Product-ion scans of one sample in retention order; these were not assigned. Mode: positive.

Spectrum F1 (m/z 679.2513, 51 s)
1) 239.0687;5
2) 241.0309;5
3) 265.1394;5
4) 337.1026;45
5) 338.1081;12
6) 365.1316;100
7) 366.1395;32
8) 367.1366;3
9) 388.9541;5
10) 417.0882;5
11) 519.0673;5
12) 679.2424;5

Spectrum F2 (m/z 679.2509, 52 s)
1) 149.0491;5
2) 163.0745;6
3) 164.0802;6
4) 229.0079;6
5) 233.0785;7
6) 236.8727;6
7) 280.9508;6
8) 315.2703;7
9) 336.9416;7
10) 337.1031;71
11) 338.1039;12
12) 339.2238;7
13) 356.9178;5
14) 365.1345;100
15) 366.1384;25
16) 367.1332;11
17) 590.0067;6
18) 659.5573;8

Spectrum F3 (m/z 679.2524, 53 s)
1) 165.0698;3
2) 265.0824;3
3) 291.1557;3
4) 321.1075;5
5) 337.1024;60
6) 338.1085;10
7) 340.1057;3
8) 365.1329;100
9) 365.2060;3
10) 366.1364;19
11) 367.1408;4
12) 401.2676;3
13) 411.9957;3
14) 423.1025;3
15) 437.0711;3
16) 534.4807;3
17) 601.2975;3
18) 638.5629;3

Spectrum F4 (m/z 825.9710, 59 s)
1) 267.0217;6
2) 384.9609;6
3) 562.4004;6
4) 586.9392;6
5) 625.7365;7
6) 669.1603;6
7) 693.9745;8
8) 713.1697;6
9) 740.0717;6
10) 822.0225;4
11) 823.0135;7
12) 825.9648;100

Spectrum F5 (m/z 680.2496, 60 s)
1) 205.0414;4
2) 226.9846;4
3) 256.9913;4
4) 292.9633;4
5) 332.1960;5
6) 337.1029;37
7) 338.1037;12
8) 339.1054;4
9) 355.1209;4
10) 365.1338;100
11) 365.2441;4
12) 366.1350;22
13) 367.1410;7
14) 427.0992;4
15) 521.0258;4
16) 551.1442;4
17) 567.0115;4
18) 595.6363;4

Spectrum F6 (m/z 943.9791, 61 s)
1) 183.0927;7
2) 288.9178;6
3) 337.0914;4
4) 436.0785;6
5) 480.4821;6
6) 524.0300;7
7) 584.2405;6
8) 613.9564;7
9) 658.5316;7
10) 666.1246;6
11) 673.8850;6
12) 768.9269;6
13) 819.8112;7
14) 879.6456;6
15) 901.5206;7
16) 940.9733;7
17) 941.9595;7
18) 943.9900;100

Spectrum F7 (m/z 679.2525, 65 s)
1) 150.8947;6
2) 182.9635;5
3) 337.1029;67
4) 337.1680;6
5) 338.1029;11
6) 339.1101;4
7) 343.1337;6
8) 365.1326;100
9) 366.1363;21
10) 367.1388;8
11) 476.1382;5
12) 508.9078;5
13) 639.2767;7

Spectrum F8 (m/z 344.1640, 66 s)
1) 88.9578;3
2) 96.8532;2
3) 105.0322;22
4) 153.1228;2
5) 163.0745;100
6) 164.0771;15
7) 166.0752;2
8) 181.0538;2
9) 185.0698;2
10) 214.9894;2
11) 247.0467;2
12) 329.2169;2
13) 342.1879;2

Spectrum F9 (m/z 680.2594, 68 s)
1) 195.0985;3
2) 335.2650;3
3) 337.1016;55
4) 337.1516;2
5) 338.1017;19
6) 341.2361;3
7) 365.1339;100
8) 366.1378;27
9) 367.1435;5
10) 369.1644;3
11) 409.4897;3
12) 574.0446;3
13) 622.0817;3
14) 631.4490;4

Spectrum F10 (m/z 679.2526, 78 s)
1) 163.0733;4
2) 183.0953;5
3) 337.1012;58
4) 337.2044;4
5) 338.1065;10
6) 339.0965;3
7) 359.2202;4
8) 365.1324;100
9) 366.1383;32
10) 367.1329;4
11) 441.9644;5
12) 509.0871;4
13) 519.9009;4

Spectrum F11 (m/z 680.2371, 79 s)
1) 337.1042;62
2) 338.1047;13
3) 339.1073;3
4) 365.1332;100
5) 366.1372;23
6) 367.1383;6
7) 417.1407;6
8) 454.8466;4
9) 521.0666;4
10) 548.6008;5
11) 577.8519;5
12) 599.5292;5

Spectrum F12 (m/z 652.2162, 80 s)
1) 200.0671;5
2) 205.0499;4
3) 229.0621;5
4) 247.0654;5
5) 285.0109;4
6) 337.1030;100
7) 338.0446;4
8) 338.1072;18
9) 339.1046;12
10) 400.2209;4
11) 499.1062;5
12) 501.7435;4
13) 607.9559;4

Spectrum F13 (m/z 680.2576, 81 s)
1) 134.9985;6
2) 163.0733;5
3) 205.0613;5
4) 243.0953;4
5) 257.0996;4
6) 297.1672;4
7) 337.1015;43
8) 338.1094;15
9) 365.0655;4
10) 365.1354;100
11) 365.1845;4
12) 366.1400;36
13) 367.1328;5
14) 369.1375;6
15) 398.1474;6
16) 455.7205;5
17) 539.1747;4
18) 620.3472;4

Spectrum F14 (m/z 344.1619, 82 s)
1) 104.9170;3
2) 105.0330;54
3) 106.0356;16
4) 141.0713;3
5) 153.0662;3
6) 162.9413;3
7) 163.0731;100
8) 164.0766;23
9) 182.1147;3
10) 183.0982;9
11) 184.1038;3
12) 199.1346;3
13) 207.1105;3
14) 223.0866;3
15) 239.0164;4
16) 269.1262;4
17) 278.1485;3
18) 325.1101;3

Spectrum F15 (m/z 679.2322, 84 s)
1) 105.0352;5
2) 178.9997;5
3) 335.2248;6
4) 336.8795;7
5) 337.1014;56
6) 338.1039;16
7) 339.1091;5
8) 340.1203;7
9) 365.1341;100
10) 366.1374;33
11) 367.1400;11
12) 444.2578;7
13) 447.0992;5
14) 507.0122;5
15) 526.1344;6
16) 533.0889;5
17) 589.1182;5
18) 651.5750;5

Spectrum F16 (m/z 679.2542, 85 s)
1) 157.0169;5
2) 158.9010;5
3) 247.0840;5
4) 299.2201;7
5) 311.1744;5
6) 336.0989;6
7) 337.1024;45
8) 337.1458;6
9) 338.1142;16
10) 365.1327;100
11) 366.1369;18
12) 367.1842;5
13) 378.9924;5
14) 434.8873;5
15) 441.1119;5
16) 660.5528;7
17) 667.4998;5

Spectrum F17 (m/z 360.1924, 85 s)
1) 105.0324;42
2) 106.0349;4
3) 155.0327;4
4) 163.0743;100
5) 164.0740;23
6) 173.0491;5
7) 175.0136;4
8) 199.0604;4
9) 245.2187;4
10) 286.2809;4
11) 310.9851;6
12) 336.3578;4

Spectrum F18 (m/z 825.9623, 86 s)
1) 337.0982;7
2) 370.8543;7
3) 401.9646;7
4) 405.0077;8
5) 405.1277;8
6) 415.9353;8
7) 419.1365;7
8) 440.1269;7
9) 481.9818;8
10) 499.0258;7
11) 581.9326;5
12) 589.2433;7
13) 769.4442;7
14) 822.0015;6
15) 825.9702;100

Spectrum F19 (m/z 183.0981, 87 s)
1) 94.0406;5
2) 97.0625;6
3) 97.9676;21
4) 113.9631;11
5) 118.9417;6
6) 123.0816;6
7) 125.0591;5
8) 131.9691;6
9) 134.8714;5
10) 137.0528;5
11) 137.0937;16
12) 140.0458;5
13) 141.9550;18
14) 155.0704;6
15) 156.1288;7
16) 165.1207;6
17) 181.0821;7
18) 183.0988;100

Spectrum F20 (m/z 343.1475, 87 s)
1) 92.0577;4
2) 105.0334;51
3) 106.0357;9
4) 114.0218;4
5) 116.0518;4
6) 145.1045;6
7) 158.0000;4
8) 163.0739;100
9) 164.0783;7
10) 165.0773;6
11) 168.0537;4
12) 171.0983;4
13) 181.0820;4
14) 183.0971;10
15) 199.0418;4
16) 219.0573;4
17) 293.1740;4
18) 326.0102;4

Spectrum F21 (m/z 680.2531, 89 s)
1) 105.0324;8
2) 155.8357;8
3) 163.0782;8
4) 215.0183;12
5) 219.0955;7
6) 240.0993;8
7) 269.0166;8
8) 285.0139;7
9) 337.1024;74
10) 338.1034;15
11) 341.1107;8
12) 357.0263;8
13) 360.2530;7
14) 365.1332;100
15) 366.1325;45
16) 367.1409;11
17) 413.1826;8
18) 551.4258;7

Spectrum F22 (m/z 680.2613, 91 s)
1) 163.0732;6
2) 197.0136;6
3) 274.9150;6
4) 295.0460;5
5) 310.9605;5
6) 337.1023;78
7) 338.1059;20
8) 340.1495;6
9) 365.1344;100
10) 366.1366;28
11) 367.1341;9
12) 417.2908;5
13) 430.9906;5
14) 437.5033;5
15) 465.1396;6
16) 500.9865;5
17) 606.5153;5

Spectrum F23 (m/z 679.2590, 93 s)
1) 178.9917;5
2) 228.9988;6
3) 239.0071;6
4) 300.9939;7
5) 337.1020;68
6) 338.1026;17
7) 339.0988;5
8) 365.1332;100
9) 366.1356;29
10) 367.1328;10
11) 368.1440;6
12) 465.0968;6
13) 481.1007;5
14) 535.0645;6

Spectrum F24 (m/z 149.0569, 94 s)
1) 105.0315;54
2) 106.0339;5
3) 109.0657;6
4) 109.0979;5
5) 118.0457;6
6) 131.9277;5
7) 149.0585;100

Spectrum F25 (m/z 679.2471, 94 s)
1) 150.0629;4
2) 191.0155;6
3) 211.0517;5
4) 243.0256;4
5) 260.0182;4
6) 316.9597;5
7) 335.1920;4
8) 335.8001;6
9) 337.1068;40
10) 338.1043;12
11) 339.1031;5
12) 365.1350;100
13) 366.1378;26
14) 367.1429;8
15) 412.0964;5
16) 422.0601;5
17) 583.5144;6
18) 652.5396;5

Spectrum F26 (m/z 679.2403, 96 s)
1) 95.0827;5
2) 106.0420;6
3) 243.1062;7
4) 289.0188;5
5) 311.0516;5
6) 337.1046;63
7) 337.1822;5
8) 338.1068;12
9) 342.2427;5
10) 365.1360;100
11) 366.1371;29
12) 367.1434;8
13) 372.4181;5
14) 449.1486;6
15) 489.0083;6
16) 547.9208;5
17) 587.8350;5
18) 652.5496;5

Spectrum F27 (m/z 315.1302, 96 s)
1) 105.0318;20
2) 106.0352;9
3) 148.8888;5
4) 149.0583;100
5) 149.0892;5
6) 150.0615;14
7) 151.0704;4
8) 171.0983;4
9) 177.0929;8
10) 181.9965;4
11) 220.8560;4
12) 240.2041;4
13) 250.0193;3
14) 263.0888;4
15) 296.1979;4
16) 313.1575;7

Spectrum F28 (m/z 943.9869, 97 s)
1) 305.0324;5
2) 362.9372;6
3) 429.9962;7
4) 482.8638;7
5) 520.9844;5
6) 534.8757;6
7) 597.4518;6
8) 606.1234;6
9) 639.7888;6
10) 663.3710;6
11) 746.6516;7
12) 746.9504;5
13) 812.9536;6
14) 832.0773;6
15) 840.8922;6
16) 940.9910;11
17) 943.9854;100

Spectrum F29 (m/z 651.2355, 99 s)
1) 163.0712;11
2) 226.0329;6
3) 239.9977;6
4) 281.0271;7
5) 307.1890;6
6) 309.2414;5
7) 325.1456;6
8) 337.1030;100
9) 338.1060;14
10) 341.2396;6
11) 365.1279;5
12) 409.0186;6
13) 499.2478;5
14) 567.2524;6
15) 568.5364;5
16) 595.2961;5
17) 603.0973;6

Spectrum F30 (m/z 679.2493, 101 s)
1) 169.0500;5
2) 194.9705;5
3) 221.1042;5
4) 227.1222;5
5) 292.0823;5
6) 337.1028;43
7) 338.1071;11
8) 365.1357;100
9) 365.1867;5
10) 366.1359;19
11) 367.1328;5
12) 368.2477;4
13) 391.0856;5
14) 425.2600;4
15) 483.0342;4
16) 492.0950;4
17) 515.0612;4
18) 653.0778;4

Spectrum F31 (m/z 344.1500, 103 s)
1) 105.0321;54
2) 106.0375;11
3) 123.1147;4
4) 139.0360;5
5) 153.0538;4
6) 154.0542;5
7) 161.0131;5
8) 163.0740;100
9) 164.0773;19
10) 223.0657;5
11) 237.0103;5
12) 251.1035;4
13) 257.0326;5
14) 280.9206;4
15) 283.2580;4
16) 298.0897;5
17) 299.1135;7
18) 304.1304;4

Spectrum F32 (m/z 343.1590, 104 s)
1) 105.0315;39
2) 106.0361;7
3) 123.0133;5
4) 163.0735;100
5) 164.0782;12
6) 165.0774;4
7) 194.9373;4
8) 215.1380;4
9) 250.1121;4
10) 250.9996;5
11) 275.1491;4
12) 283.0373;4
13) 284.0282;5
14) 284.1555;4
15) 303.0116;4
16) 309.1821;5
17) 315.1112;4

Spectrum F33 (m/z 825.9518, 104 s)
1) 307.0568;68
2) 317.0695;71
3) 370.1044;89
4) 381.2561;68
5) 482.5146;79
6) 495.1209;93
7) 541.2816;68
8) 543.5783;71
9) 545.0951;79
10) 601.6727;71
11) 629.3171;75
12) 664.8008;68
13) 673.5593;86
14) 749.8770;71
15) 781.9586;68
16) 786.9757;89
17) 822.0121;100
18) 823.0101;46

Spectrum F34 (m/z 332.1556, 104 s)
1) 105.0316;25
2) 106.0368;7
3) 122.0327;7
4) 149.0579;100
5) 150.0632;11
6) 150.9336;6
7) 161.0712;6
8) 165.0569;6
9) 177.0896;6
10) 185.1157;7
11) 200.0108;6
12) 220.9654;7
13) 234.9884;7
14) 239.8592;6
15) 245.0755;7
16) 296.1911;6

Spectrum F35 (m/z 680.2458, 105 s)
1) 232.9752;5
2) 237.8651;5
3) 270.9376;5
4) 302.1159;5
5) 336.1953;6
6) 337.1023;59
7) 338.1032;19
8) 339.1121;5
9) 365.1343;100
10) 366.1377;45
11) 367.1393;8
12) 379.1125;5
13) 396.0910;4
14) 509.2484;5
15) 545.6662;6
16) 651.0982;5
17) 651.5541;5
18) 657.6232;6

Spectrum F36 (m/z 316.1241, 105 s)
1) 105.0317;35
2) 106.0380;6
3) 128.0382;5
4) 149.0585;100
5) 150.0595;16
6) 163.1113;6
7) 170.0546;7
8) 171.1041;5
9) 177.0876;8
10) 183.0952;5
11) 223.0538;5
12) 245.0040;5
13) 261.0901;7
14) 280.0117;6

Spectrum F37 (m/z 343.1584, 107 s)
1) 105.0330;48
2) 107.0379;5
3) 149.0532;4
4) 152.1671;4
5) 163.0738;100
6) 164.0787;10
7) 171.0932;4
8) 187.0602;5
9) 223.1755;5
10) 224.9820;4
11) 239.2314;5
12) 258.0695;4
13) 268.0784;5
14) 283.0640;4
15) 295.2714;4
16) 311.0587;4
17) 313.0500;4
18) 322.2520;5

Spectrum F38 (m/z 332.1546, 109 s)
1) 105.0324;43
2) 106.0374;8
3) 125.0614;6
4) 126.0952;7
5) 137.0579;9
6) 149.0586;100
7) 150.0621;16
8) 151.0361;6
9) 167.0656;6
10) 188.0350;9
11) 251.0720;7
12) 269.0885;7
13) 284.0986;7
14) 306.1273;6
15) 320.1000;6
16) 330.2065;8

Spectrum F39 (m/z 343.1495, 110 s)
1) 105.0319;66
2) 106.0339;5
3) 132.9757;5
4) 162.0770;5
5) 163.0741;100
6) 164.0774;10
7) 165.0845;4
8) 181.0496;5
9) 233.0390;6
10) 233.0754;5
11) 255.0253;4
12) 257.9642;4
13) 261.0323;6
14) 326.0176;5
15) 341.0926;5

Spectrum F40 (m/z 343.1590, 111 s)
1) 105.0314;54
2) 106.0360;9
3) 128.1147;5
4) 150.0605;5
5) 163.0739;100
6) 164.0797;13
7) 171.0984;11
8) 196.9997;4
9) 213.1800;5
10) 223.1341;6
11) 239.1670;5
12) 241.0833;5
13) 299.0793;6
14) 302.1437;4
15) 303.1086;6
16) 323.2308;5
17) 341.1551;6

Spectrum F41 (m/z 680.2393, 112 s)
1) 138.0626;5
2) 243.1001;4
3) 316.1180;4
4) 337.1024;56
5) 338.1034;13
6) 339.1091;4
7) 340.1093;5
8) 343.9848;4
9) 359.9364;5
10) 364.0747;4
11) 365.1351;100
12) 366.1358;27
13) 367.1503;4
14) 390.0590;4
15) 427.1279;4
16) 435.9620;4
17) 446.0825;4
18) 589.1086;4

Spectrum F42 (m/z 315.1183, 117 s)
1) 105.0332;40
2) 149.0590;100
3) 150.0610;20
4) 153.0490;6
5) 166.0624;6
6) 168.0410;6
7) 169.0140;6
8) 169.0657;8
9) 177.0911;11
10) 183.0845;6
11) 200.1037;5
12) 204.0717;5
13) 223.0807;5
14) 257.1475;5
15) 273.0296;5
16) 299.0758;6
17) 307.1057;6
18) 313.1665;14

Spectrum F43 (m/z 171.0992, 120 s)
1) 95.0866;5
2) 109.0285;6
3) 109.0718;7
4) 112.0446;6
5) 120.0349;6
6) 125.0592;5
7) 125.0926;5
8) 126.0293;6
9) 129.0387;6
10) 130.9658;6
11) 131.0341;7
12) 141.0529;17
13) 142.0590;8
14) 145.0652;5
15) 168.9803;5
16) 169.0482;17
17) 169.0836;5
18) 171.0976;100

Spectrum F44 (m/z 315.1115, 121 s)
1) 105.0107;5
2) 105.0332;31
3) 106.0380;5
4) 108.0559;5
5) 140.9839;5
6) 149.0248;6
7) 149.0583;100
8) 150.0601;21
9) 161.0585;6
10) 163.0351;5
11) 172.1037;7
12) 177.0881;7
13) 182.0556;6
14) 187.1038;5
15) 210.0622;5
16) 243.0567;6
17) 250.0964;6
18) 259.0276;5

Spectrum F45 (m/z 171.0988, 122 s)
1) 95.0866;3
2) 99.0450;3
3) 111.0447;6
4) 121.0520;3
5) 123.0770;10
6) 125.0594;5
7) 126.0295;4
8) 130.0049;4
9) 132.0008;5
10) 133.0398;3
11) 141.0529;11
12) 142.0576;5
13) 151.0709;3
14) 155.1046;5
15) 166.0751;3
16) 169.0484;15
17) 169.0798;3
18) 171.0978;100

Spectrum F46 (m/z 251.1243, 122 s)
1) 105.0311;18
2) 136.1142;5
3) 142.0908;5
4) 147.0340;6
5) 152.9997;6
6) 162.0820;6
7) 168.9570;6
8) 173.0936;5
9) 177.0076;6
10) 182.1038;8
11) 189.1352;8
12) 192.0914;6
13) 192.1438;6
14) 203.0363;8
15) 205.0697;5
16) 230.0228;8
17) 233.0669;21
18) 251.1227;100

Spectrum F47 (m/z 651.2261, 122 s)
1) 164.0827;4
2) 287.0483;5
3) 309.1646;4
4) 337.1017;100
5) 338.1081;14
6) 347.9452;3
7) 365.1306;13
8) 368.1602;4
9) 374.2775;3
10) 415.0601;3
11) 497.0915;4
12) 503.1694;4
13) 515.1787;4
14) 519.1937;4
15) 535.1288;3
16) 597.0731;3
17) 599.9963;5
18) 636.0531;4

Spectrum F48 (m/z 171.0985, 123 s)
1) 109.0283;6
2) 109.0647;4
3) 109.1000;5
4) 113.9454;3
5) 128.0180;3
6) 130.0029;3
7) 135.0793;3
8) 141.0553;12
9) 145.0375;4
10) 150.0605;3
11) 151.0484;3
12) 152.0446;3
13) 154.0244;4
14) 160.0735;4
15) 163.0910;4
16) 169.0470;10
17) 169.0943;3
18) 171.0982;100

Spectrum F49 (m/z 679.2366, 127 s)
1) 159.0037;7
2) 169.0526;6
3) 207.9983;6
4) 212.0319;7
5) 239.0193;6
6) 249.1038;5
7) 327.2103;5
8) 337.1027;55
9) 338.1080;9
10) 365.1336;100
11) 365.1906;7
12) 366.1373;22
13) 367.1365;6
14) 374.1005;5
15) 409.0910;5
16) 423.3026;5
17) 521.1388;6
18) 654.1301;5

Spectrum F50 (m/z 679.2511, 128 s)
1) 125.0903;4
2) 144.9920;6
3) 157.1390;5
4) 276.0436;4
5) 295.0357;5
6) 333.2039;6
7) 335.2174;5
8) 337.1048;79
9) 338.1025;9
10) 347.1335;5
11) 355.1844;5
12) 365.1338;100
13) 366.1379;25
14) 378.9421;5
15) 397.1719;5
16) 430.1943;5
17) 451.1185;5
18) 652.0420;6

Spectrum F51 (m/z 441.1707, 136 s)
1) 166.0649;8
2) 183.0710;7
3) 225.0418;8
4) 260.1754;10
5) 265.1504;12
6) 281.0907;8
7) 291.0573;8
8) 297.0849;9
9) 311.0556;7
10) 348.1048;9
11) 356.2570;8
12) 401.0526;8
13) 401.0933;7
14) 404.2401;7
15) 418.0873;10
16) 423.0902;7
17) 426.0890;8
18) 441.1696;100

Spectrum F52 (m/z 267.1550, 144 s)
1) 109.0958;8
2) 111.0431;8
3) 123.0839;9
4) 141.0691;9
5) 152.0568;9
6) 155.1070;8
7) 159.0710;8
8) 171.0802;8
9) 185.0914;8
10) 193.0847;17
11) 215.1438;8
12) 219.0975;9
13) 243.0722;9
14) 247.0328;12
15) 249.1114;32
16) 265.0370;15
17) 265.1417;39
18) 267.1572;100

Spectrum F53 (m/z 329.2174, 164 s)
1) 105.0320;19
2) 138.0631;10
3) 149.0573;100
4) 155.1058;20
5) 189.0914;10
6) 225.1102;10
7) 227.0713;11
8) 249.1508;11
9) 255.0824;10
10) 271.0895;14
11) 285.1187;12
12) 287.1273;15
13) 301.1017;12
14) 304.0749;10
15) 312.1888;11
16) 327.1554;16
17) 327.2154;13
18) 329.2166;82

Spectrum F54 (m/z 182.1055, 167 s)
1) 100.9889;3
2) 101.0959;3
3) 107.0690;13
4) 108.0202;2
5) 149.0481;3
6) 153.0548;3
7) 154.0707;3
8) 163.1321;100
9) 164.1347;6
10) 165.0850;2
11) 182.1050;28

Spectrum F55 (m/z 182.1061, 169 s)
1) 101.0949;3
2) 107.0684;16
3) 129.0192;3
4) 154.0747;3
5) 154.1206;3
6) 159.9663;2
7) 163.1313;100
8) 164.1348;10
9) 165.0890;3
10) 165.1383;3
11) 180.0745;2
12) 180.1578;3
13) 182.1047;33

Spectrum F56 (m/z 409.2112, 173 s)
1) 113.0275;15
2) 123.0375;11
3) 129.0268;9
4) 131.0348;12
5) 147.0291;9
6) 147.1159;8
7) 149.0495;9
8) 151.0459;9
9) 175.0597;12
10) 185.1139;20
11) 193.0754;20
12) 230.0227;10
13) 247.0828;100
14) 248.0854;24
15) 249.1091;12
16) 265.0924;32
17) 363.2033;10
18) 407.2025;9

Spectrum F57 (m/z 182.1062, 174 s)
1) 107.0694;9
2) 119.0518;3
3) 123.0791;2
4) 154.0732;3
5) 163.1320;100
6) 164.1358;7
7) 182.1046;21

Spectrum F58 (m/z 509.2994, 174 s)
1) 111.0104;6
2) 137.0574;9
3) 151.0337;7
4) 181.0477;56
5) 199.0604;6
6) 201.0806;9
7) 212.0637;7
8) 219.1024;10
9) 263.1253;6
10) 267.1558;100
11) 268.1580;18
12) 297.0812;6
13) 332.1666;7
14) 343.1006;7
15) 347.1691;8
16) 365.1805;9
17) 366.1828;8
18) 457.8106;8

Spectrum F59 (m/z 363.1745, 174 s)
1) 91.0532;17
2) 105.0316;24
3) 109.0667;12
4) 137.0586;69
5) 145.0628;20
6) 154.0293;12
7) 163.0744;100
8) 164.0738;18
9) 173.0527;13
10) 177.0993;12
11) 205.0782;12
12) 257.1344;12
13) 263.1046;16
14) 273.0851;14
15) 282.0871;36
16) 295.1296;25
17) 323.1089;12
18) 327.1590;17

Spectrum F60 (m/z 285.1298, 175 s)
1) 105.0697;8
2) 113.9645;6
3) 153.1251;7
4) 154.0120;6
5) 159.1366;6
6) 165.0901;7
7) 165.1565;6
8) 191.0677;7
9) 195.1316;8
10) 197.0749;10
11) 203.1156;8
12) 228.1120;7
13) 233.1178;7
14) 261.0367;7
15) 265.1446;6
16) 274.0783;7
17) 283.1460;10
18) 285.1289;100

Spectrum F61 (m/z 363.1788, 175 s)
1) 105.0324;94
2) 123.0391;37
3) 137.0591;58
4) 153.0872;38
5) 163.0707;100
6) 164.0784;57
7) 167.0676;38
8) 185.1111;88
9) 197.0805;38
10) 204.0318;46
11) 221.0747;40
12) 284.1252;45
13) 284.1487;40
14) 295.1328;43
15) 304.0922;40
16) 309.1470;38
17) 327.1506;71
18) 346.1451;48

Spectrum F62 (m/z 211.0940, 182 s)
1) 97.0704;5
2) 99.0430;7
3) 105.0686;9
4) 106.0338;7
5) 121.0261;16
6) 121.1034;13
7) 123.0772;5
8) 133.0994;11
9) 135.1202;5
10) 149.0586;14
11) 149.1283;5
12) 151.1095;9
13) 153.0857;7
14) 168.0743;7
15) 175.1457;10
16) 193.1597;5
17) 209.0834;7
18) 211.0914;100

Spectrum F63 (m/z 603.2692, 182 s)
1) 153.0199;2
2) 209.0480;19
3) 210.0502;2
4) 227.0570;32
5) 228.0642;5
6) 235.0839;2
7) 245.0692;35
8) 246.0720;2
9) 263.0785;22
10) 281.0850;2
11) 365.1378;3
12) 415.1627;100
13) 416.1636;17
14) 417.1669;3
15) 433.1761;7
16) 434.1765;2
17) 601.2922;2

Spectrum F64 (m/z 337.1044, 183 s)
1) 119.0805;4
2) 121.0621;4
3) 123.1147;3
4) 139.0759;3
5) 143.0950;4
6) 143.1378;3
7) 203.1808;3
8) 207.0131;3
9) 221.1115;4
10) 244.1178;3
11) 246.1036;3
12) 260.0759;3
13) 269.0526;4
14) 283.1461;4
15) 301.1628;4
16) 335.1752;13
17) 335.2265;5
18) 337.1030;100

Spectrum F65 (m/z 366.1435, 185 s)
1) 99.0411;79
2) 117.0748;75
3) 122.1021;75
4) 151.0973;75
5) 155.1071;79
6) 165.1264;89
7) 167.0759;82
8) 185.0778;82
9) 205.0897;75
10) 243.1063;79
11) 245.1160;96
12) 265.0500;79
13) 266.0576;79
14) 286.1229;89
15) 315.1925;82
16) 350.0921;89
17) 350.1963;93
18) 364.1751;100

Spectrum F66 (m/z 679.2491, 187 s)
1) 114.0919;8
2) 157.0817;8
3) 221.0511;9
4) 294.1053;9
5) 305.1402;8
6) 310.9430;9
7) 327.8652;8
8) 335.1770;11
9) 336.1754;10
10) 337.1019;74
11) 338.1038;24
12) 341.1880;8
13) 365.1341;100
14) 365.1867;10
15) 366.1349;20
16) 367.1376;10
17) 382.1883;8
18) 456.1533;9

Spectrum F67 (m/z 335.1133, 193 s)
1) 91.0514;20
2) 105.0347;22
3) 119.0002;20
4) 143.0546;20
5) 149.0603;49
6) 150.0639;30
7) 151.0948;17
8) 155.0995;19
9) 179.1433;19
10) 215.0203;23
11) 230.0686;100
12) 252.0873;20
13) 254.0514;19
14) 259.0637;20
15) 283.0907;18
16) 317.0623;20
17) 325.1385;20
18) 333.1604;32

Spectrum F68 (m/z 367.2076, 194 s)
1) 145.0997;4
2) 180.0092;3
3) 183.1450;6
4) 185.0778;3
5) 232.1414;3
6) 243.1010;6
7) 249.1095;4
8) 251.1259;8
9) 257.0580;3
10) 277.1082;3
11) 293.1328;3
12) 301.1007;3
13) 307.1451;7
14) 309.1331;3
15) 309.1685;10
16) 365.1344;100
17) 365.1924;14
18) 367.2073;36

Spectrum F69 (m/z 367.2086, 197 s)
1) 105.0372;3
2) 158.0200;2
3) 165.0876;2
4) 181.0831;2
5) 199.0980;3
6) 203.0420;3
7) 220.0797;3
8) 251.1236;14
9) 251.1728;2
10) 252.1270;4
11) 252.1789;2
12) 253.1017;3
13) 282.0714;3
14) 309.1681;7
15) 349.1961;3
16) 365.1348;100
17) 365.1910;11
18) 367.2068;38

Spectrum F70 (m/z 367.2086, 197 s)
1) 243.0970;3
2) 251.1250;13
3) 252.1281;3
4) 291.1507;3
5) 309.1659;10
6) 311.1659;2
7) 365.1346;100
8) 365.1927;7
9) 367.2067;35

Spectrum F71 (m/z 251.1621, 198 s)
1) 105.0689;10
2) 106.9921;10
3) 117.0219;9
4) 132.0875;9
5) 149.1315;9
6) 151.0386;9
7) 152.0764;10
8) 156.0568;10
9) 159.0814;8
10) 163.1112;9
11) 169.0164;9
12) 189.0969;8
13) 205.1543;10
14) 215.1350;11
15) 217.1225;9
16) 230.0436;11
17) 249.1459;14
18) 251.1597;100

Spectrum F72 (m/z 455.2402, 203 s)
1) 174.0727;3
2) 183.0759;2
3) 201.1117;3
4) 202.0667;2
5) 210.1018;2
6) 229.0897;5
7) 238.0946;2
8) 257.0680;9
9) 274.1248;4
10) 275.0789;17
11) 293.0888;2
12) 310.1525;100
13) 311.1538;7
14) 385.1142;2
15) 403.1243;2
16) 453.2797;3

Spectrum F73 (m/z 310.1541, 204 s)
1) 101.0586;8
2) 111.0434;12
3) 129.0540;6
4) 201.1114;61
5) 202.1134;8
6) 257.0662;3
7) 273.1688;100
8) 274.1722;17
9) 275.0797;3
10) 291.1794;85
11) 292.1823;17
12) 293.1838;3
13) 310.1529;60

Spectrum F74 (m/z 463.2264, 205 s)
1) 129.0545;14
2) 189.0833;9
3) 201.1096;22
4) 218.9965;11
5) 243.0814;9
6) 261.1028;13
7) 265.1385;11
8) 273.0379;18
9) 273.1659;17
10) 291.0497;19
11) 309.1227;9
12) 310.1525;14
13) 315.1445;9
14) 316.1513;11
15) 317.1449;21
16) 318.1389;100
17) 319.1371;12
18) 345.0950;22

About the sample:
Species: Homo sapiens
Acquired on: maXis
Study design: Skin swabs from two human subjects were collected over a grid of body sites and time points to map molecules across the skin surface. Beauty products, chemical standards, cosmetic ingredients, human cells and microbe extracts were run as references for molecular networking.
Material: skin swab
Study: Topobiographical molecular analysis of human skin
